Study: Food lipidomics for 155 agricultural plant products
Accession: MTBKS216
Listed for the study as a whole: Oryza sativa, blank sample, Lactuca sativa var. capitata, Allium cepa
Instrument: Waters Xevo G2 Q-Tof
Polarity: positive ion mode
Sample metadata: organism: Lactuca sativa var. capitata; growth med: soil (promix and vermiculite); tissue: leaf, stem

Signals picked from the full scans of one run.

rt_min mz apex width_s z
2.26 393.236 6.3e2 5 -
2.26 281.246 5.5e2 5 -
2.27 265.251 6.1e2 6 -
2.27 812.507 4.2e2 8 -
2.27 660.462 3.9e2 7 -
2.30 374.327 3.2e2 5 -
2.30 245.176 3.0e2 5 -
2.32 646.460 1.5e3 7 1
2.32 593.269 1.4e3 6 -
2.32 815.551 4.1e2 8 -
2.32 181.125 4.1e2 5 -
2.32 631.391 3.9e2 3 -
2.32 629.457 3.1e2 8 -
2.33 720.481 1.4e3 8 -
2.33 691.440 8.8e2 6 -
2.33 593.283 8.5e2 6 -
2.33 733.457 5.7e2 6 -
2.33 629.438 3.5e2 5 -
2.34 547.395 7.9e2 6 -
2.34 300.292 4.7e2 7 -
2.34 758.477 3.2e2 5 -
2.34 715.487 3.1e2 5 -
2.34 721.510 3.0e2 4 -
2.35 585.430 4.8e2 3 -
2.35 747.395 4.4e2 3 -
2.35 712.487 3.5e2 7 -
2.35 530.402 8.0e2 4 -
2.35 647.438 3.0e2 6 -
2.36 755.450 9.8e2 3 1
2.36 818.514 7.3e2 4 1
2.36 986.595 5.1e2 5 1
2.36 147.926 3.4e2 6 -
2.37 581.398 9.0e2 3 -
2.37 678.445 8.9e2 5 -
2.37 190.955 5.8e2 3 -
2.38 580.396 8.2e2 5 -
2.39 738.480 1.1e3 5 -
2.39 776.469 5.6e2 5 -
2.39 743.433 5.0e2 5 -
2.39 559.397 4.6e2 4 -
2.39 385.129 4.0e2 3 -
2.39 623.407 5.1e2 3 -
2.39 609.405 4.3e2 4 -
2.39 149.025 4.0e2 9 -
2.39 739.494 3.3e2 3 -
2.40 720.446 4.0e2 3 -
2.42 786.479 1.5e3 3 -
2.42 772.516 1.1e3 5 -
2.43 659.470 5.4e2 4 -
2.43 704.470 3.4e2 6 -
2.45 188.957 4.5e2 6 -
2.45 149.021 3.8e2 4 -
2.48 353.266 1.2e3 5 -
2.48 696.464 5.4e2 6 -
2.48 271.273 4.7e2 12 -
2.49 282.279 1.5e3 4 -
2.49 547.394 5.7e2 8 -
2.49 586.442 5.4e2 8 -
2.51 814.522 9.6e2 5 1
2.53 167.107 1.1e3 12 -
2.53 147.933 6.7e2 26 -
2.53 582.402 5.8e2 13 -
2.53 271.277 3.9e2 17 -
2.53 349.258 3.3e2 10 -
2.53 492.351 3.2e2 5 -
2.53 750.485 3.2e2 7 -
2.55 758.472 1.5e3 9 -
2.55 826.567 3.8e2 10 -
2.55 659.462 3.7e2 11 -
2.55 149.024 3.4e2 11 -
2.57 617.424 1.1e3 11 -
2.57 188.961 7.0e2 25 -
2.57 568.419 6.9e2 11 -
2.57 548.401 4.5e2 7 -
2.59 339.291 5.0e2 6 -
2.59 617.400 4.5e2 11 -
2.59 842.535 3.8e2 6 -
2.59 1082.881 3.1e2 9 -
2.59 666.440 2.9e2 6 -
2.61 1076.890 1.2e3 7 3
2.61 190.958 6.8e2 15 -
2.61 820.556 6.4e2 6 -
2.61 149.933 5.7e2 21 -
2.61 643.467 4.4e2 10 -
2.61 335.247 4.4e2 6 -
2.64 567.423 1.2e3 16 -
2.64 391.285 4.0e2 12 -
2.64 607.297 3.2e2 5 -
2.66 660.477 3.0e2 6 -
2.68 970.602 1.4e3 8 1
2.68 814.546 6.9e2 14 -
2.69 1071.566 1.4e3 3 -
2.69 301.220 9.5e2 8 -
2.69 771.475 8.1e2 6 -
2.69 600.327 5.3e2 11 -
2.69 445.312 4.7e2 10 -
2.69 367.263 4.1e2 5 -
2.71 970.585 9.6e2 8 -
2.71 970.623 9.4e2 6 1
2.71 968.584 8.5e2 6 -
2.71 829.517 8.1e2 6 -
2.71 988.623 4.2e2 6 -
2.71 750.480 4.1e2 6 -
2.71 771.492 4.0e2 7 -
2.71 209.153 3.8e2 6 -
2.72 734.465 7.5e2 6 -
2.72 568.429 3.5e2 11 -
2.72 299.200 3.5e2 16 -
2.72 988.574 3.4e2 6 -
2.72 219.178 3.3e2 12 -
2.74 566.378 9.3e2 15 -
2.74 975.569 4.3e2 9 -
2.75 843.580 7.4e2 5 -
2.75 810.522 5.6e2 5 -
2.75 188.956 4.7e2 14 -
2.75 757.469 3.2e2 4 -
2.77 328.320 8.9e2 8 -
2.77 794.527 7.0e2 8 -
2.77 792.517 5.9e2 4 -
2.79 823.535 5.0e2 7 -
2.82 582.410 4.7e2 7 -
2.82 864.560 3.3e2 8 -
2.84 419.782 6.8e2 7 -
2.84 660.470 3.6e2 4 -
2.85 1071.553 1.5e3 6 3
2.85 830.548 7.2e2 5 1
2.85 454.312 3.0e2 8 -
2.86 441.791 1.0e3 5 2
2.86 509.358 3.1e2 6 -
2.87 520.350 9.0e2 10 -
2.87 440.785 8.8e2 7 -
2.87 822.531 7.5e2 6 -
2.87 840.528 4.7e2 8 -
2.87 175.153 4.3e2 5 -
2.87 772.511 3.8e2 4 -
2.87 181.115 3.3e2 4 -
2.89 170.130 5.9e2 5 -
2.90 730.465 9.3e2 5 -
2.90 181.127 7.2e2 6 -
2.90 349.262 6.6e2 6 -
2.91 432.783 8.4e2 7 2
2.91 420.772 8.1e2 6 -
2.91 434.795 5.3e2 4 -
2.91 972.615 3.4e2 7 -
2.93 1067.556 1.4e3 3 -
2.93 1067.889 9.5e2 4 -
2.93 600.332 3.8e2 5 -
2.93 759.471 3.6e2 5 -
2.93 798.497 3.3e2 5 -
2.94 812.546 1.2e3 9 -
2.94 794.532 1.2e3 11 1
2.94 810.564 1.1e3 6 -
2.94 659.471 5.7e2 3 -
2.94 221.152 5.5e2 12 -
2.94 425.803 5.0e2 7 -
2.94 380.265 4.5e2 4 -
2.94 391.278 4.4e2 9 -
2.94 410.772 3.2e2 5 -
2.96 866.583 1.2e3 11 -
2.96 359.314 1.1e3 5 -
2.96 341.305 7.4e2 5 -
2.96 815.520 7.3e2 4 -
2.96 149.930 5.4e2 5 -
2.96 823.536 4.8e2 5 -
2.96 791.508 4.7e2 5 -
2.96 852.587 3.1e2 5 -
2.97 609.444 8.3e2 6 -
2.97 147.934 7.6e2 8 -
2.97 566.389 5.4e2 3 -
2.97 755.497 5.1e2 7 -
2.97 363.269 3.1e2 7 -
2.99 782.539 4.2e2 6 -
2.99 169.135 2.9e2 10 -
3.00 779.516 9.8e2 8 1
3.01 690.496 3.1e2 16 -
3.02 860.575 4.4e2 3 -
3.03 509.363 4.5e2 6 -
3.03 421.268 4.0e2 12 -
3.04 170.129 7.3e2 22 -
3.04 432.786 5.2e2 3 -
3.04 492.357 3.3e2 7 -
3.04 588.456 3.2e2 12 -
3.06 789.530 6.9e2 9 -
3.06 350.263 6.9e2 8 -
3.06 184.074 6.7e2 5 -
3.06 412.779 3.7e2 8 -
3.06 823.580 3.0e2 8 -
3.06 946.615 3.0e2 5 -
3.08 411.782 7.6e2 10 2
3.08 771.544 5.7e2 12 -
3.08 190.959 5.1e2 11 -
3.08 770.550 3.4e2 10 -
3.11 181.123 1.5e3 16 -
3.11 822.561 1.1e3 6 -
3.11 191.072 1.1e3 6 -
3.11 251.129 1.1e3 5 -
3.11 168.033 5.9e2 6 -
3.11 773.541 4.7e2 9 -
3.11 451.360 4.5e2 8 -
3.14 788.537 1.0e3 12 -
3.14 813.507 9.7e2 6 -
3.14 791.533 7.2e2 11 -
3.14 799.582 6.4e2 8 -
3.14 149.930 5.3e2 16 -
3.14 413.261 4.8e2 10 -
3.14 688.498 3.5e2 10 -
3.17 772.528 8.0e2 12 -
3.17 715.516 3.3e2 11 -
3.18 565.406 1.5e3 14 -
3.18 333.260 1.2e3 4 -
3.18 372.318 8.0e2 7 -
3.18 775.545 7.7e2 11 -
3.18 841.533 7.1e2 11 -
3.18 714.492 6.6e2 6 -
3.18 611.471 6.5e2 10 -
3.18 614.484 5.0e2 3 -
3.18 770.517 4.5e2 23 -
3.18 773.508 3.2e2 12 -
3.18 713.490 3.0e2 11 -
3.19 408.772 1.4e3 4 -
3.19 403.768 1.2e3 9 -
3.19 816.540 1.1e3 7 -
3.19 429.793 9.5e2 7 2
3.19 801.537 8.5e2 8 -
3.19 392.774 7.2e2 6 -
3.19 792.522 6.3e2 9 -
3.19 802.575 5.9e2 10 -
3.19 781.551 5.4e2 12 -
3.19 680.508 4.1e2 9 -
3.19 1270.712 3.6e2 8 -
3.22 401.769 1.5e3 7 -
3.22 829.520 1.2e3 4 -
3.22 824.564 1.1e3 17 -
3.22 847.572 8.8e2 9 -
3.22 422.283 7.6e2 4 -
3.22 829.587 6.5e2 11 -
3.22 884.594 6.5e2 7 1
3.22 818.563 5.3e2 7 -
3.22 434.302 4.5e2 9 -
3.24 783.518 1.2e3 5 -
3.24 331.271 8.4e2 9 -
3.24 142.026 6.2e2 13 -
3.24 184.074 4.9e2 6 -
3.24 948.635 4.7e2 9 -
3.24 763.516 3.7e2 9 -
3.26 928.592 1.5e3 4 -
3.26 422.811 1.2e3 11 -
3.26 422.793 1.1e3 10 -
3.26 690.499 9.3e2 7 -
3.26 661.529 7.0e2 6 -
3.26 797.535 4.3e2 11 -
3.28 836.520 5.1e2 9 -
3.28 598.414 4.3e2 5 -
3.28 812.571 4.3e2 6 -
3.30 335.264 7.4e2 5 -
3.30 607.482 3.3e2 6 -
3.32 774.553 1.3e3 11 -
3.32 409.383 1.1e3 5 1
3.32 834.549 1.1e3 10 -
3.32 714.526 5.1e2 7 -
3.32 606.468 4.8e2 7 -
3.32 776.560 4.0e2 11 -
3.33 565.398 5.5e2 10 -
3.33 730.501 3.4e2 11 -
3.34 758.494 1.1e3 8 -
3.34 566.399 5.3e2 17 -
3.34 209.080 4.5e2 14 -
3.36 339.272 1.3e3 8 -
3.36 819.555 7.6e2 5 -
3.36 578.451 7.4e2 5 -
3.36 566.413 4.9e2 13 -
3.36 812.596 4.8e2 12 -
3.36 758.575 4.7e2 15 -
3.36 566.381 3.0e2 9 -
3.39 799.561 7.5e2 9 -
3.39 842.547 7.0e2 11 -
3.39 188.956 6.2e2 6 -
3.39 392.272 5.4e2 8 -
3.39 778.515 5.3e2 10 -
3.39 434.798 3.4e2 8 -
3.42 322.267 9.5e2 14 -
3.42 170.132 4.5e2 14 -
3.42 807.508 3.8e2 9 -
3.45 135.116 1.3e3 10 -
3.45 392.293 7.8e2 17 -
3.45 798.581 7.1e2 11 -
3.45 167.032 6.5e2 12 -
3.45 133.103 4.9e2 12 -
3.45 786.557 4.3e2 12 -
3.47 413.315 1.5e3 14 -
3.47 722.509 1.3e3 16 -
3.51 347.266 8.1e2 16 -
3.55 335.248 1.2e3 14 -
3.55 774.538 6.7e2 18 -
3.58 753.509 1.0e3 18 -
3.62 777.506 1.4e3 25 -
3.62 147.934 1.0e3 14 -
3.62 149.932 5.9e2 52 -
3.69 769.534 8.4e2 11 -
3.69 961.583 5.1e2 13 -
3.73 1502.019 1.2e3 18 -
3.73 549.401 9.2e2 17 -
3.73 807.542 6.3e2 15 -
3.76 780.420 1.4e3 18 -
3.80 1543.075 1.4e3 19 -
3.80 1461.011 1.4e3 20 -
3.80 814.562 5.3e2 19 -
3.90 425.798 1.2e3 7 -
3.90 1417.009 8.6e2 15 -
3.90 147.934 4.8e2 19 -
3.95 1516.089 8.9e2 9 -
3.95 761.519 6.7e2 13 -
3.98 836.604 1.2e3 13 -
3.98 1500.082 1.0e3 7 -
3.98 784.470 9.7e2 15 -
3.98 866.587 6.2e2 11 -
3.98 553.436 5.6e2 17 -
4.05 1458.054 8.0e2 8 -
4.09 404.772 9.2e2 17 -
4.15 1528.118 1.0e3 15 -
4.15 720.546 9.8e2 30 -
4.15 760.799 4.4e2 11 -
4.20 551.502 1.4e3 11 -
4.20 184.072 1.3e3 26 -
4.20 620.530 1.1e3 9 -
4.20 1422.062 6.5e2 15 -
4.20 713.487 6.3e2 21 -
4.23 339.291 1.1e3 13 -
4.23 599.483 8.2e2 15 -
4.23 392.777 5.4e2 15 -
4.23 954.599 3.7e2 24 -
4.27 789.600 6.0e2 11 -
4.27 982.616 5.8e2 21 -
4.30 1568.173 1.4e3 8 -
4.30 1527.144 1.0e3 11 -
4.30 784.399 8.4e2 11 -
4.30 792.565 6.1e2 11 -
4.30 806.573 5.3e2 15 -
4.30 190.959 4.5e2 19 -
4.30 414.306 3.2e2 19 -
4.33 908.543 5.0e2 8 -
4.33 741.528 4.9e2 11 -
4.33 908.499 4.5e2 10 -
4.37 827.601 1.0e3 9 -
4.37 868.648 7.7e2 19 -
4.41 826.576 1.2e3 15 -
4.41 826.613 9.9e2 9 -
4.44 606.505 1.1e3 8 -
4.44 719.516 9.6e2 13 -
4.44 972.659 7.2e2 9 -
4.48 988.713 8.3e2 6 -
4.48 952.557 4.3e2 15 -
4.51 760.471 1.2e3 16 -
4.51 868.630 1.0e3 27 -
4.55 824.634 9.5e2 13 -
4.55 818.626 5.2e2 13 -
4.55 598.476 3.5e2 18 -
4.58 457.842 1.0e3 8 -
4.58 802.621 9.2e2 21 -
4.58 458.350 7.0e2 8 -
4.58 748.585 6.9e2 10 -
4.61 660.551 6.9e2 8 -
4.61 690.499 5.4e2 14 -
4.61 607.500 3.7e2 17 -
4.65 446.375 1.3e3 13 -
4.65 810.615 9.6e2 8 -
4.65 149.931 8.6e2 40 -
4.65 595.527 7.5e2 11 -
4.65 792.570 4.7e2 19 -
4.65 688.479 4.4e2 14 -
4.65 938.726 3.3e2 17 -
4.67 844.660 1.2e3 12 1
4.67 891.511 9.4e2 6 -
4.70 775.592 1.4e3 17 -
4.70 867.643 5.8e2 8 -
4.70 149.027 4.3e2 15 -
4.70 430.387 4.1e2 11 -
4.70 930.673 3.9e2 14 -
4.70 717.538 3.9e2 22 -
4.70 728.518 3.1e2 13 -
4.72 732.565 6.5e2 12 -
4.72 798.610 5.8e2 6 -
4.75 817.570 8.6e2 13 -
4.75 690.509 8.4e2 11 -
4.75 818.602 6.1e2 12 -
4.75 930.500 4.1e2 13 -
4.78 622.539 1.3e3 7 1
4.78 712.497 1.0e3 13 -
4.78 932.596 9.6e2 11 -
4.78 805.590 5.7e2 9 -
4.78 601.433 5.2e2 13 -
4.78 614.498 4.8e2 10 -
4.78 602.425 3.3e2 13 -
4.80 714.510 9.9e2 19 -
4.80 716.525 6.6e2 14 -
4.80 949.524 4.8e2 22 -
4.80 613.495 4.6e2 9 -
4.80 810.575 4.5e2 14 -
4.83 391.281 1.0e3 17 -
4.83 849.548 5.8e2 9 -
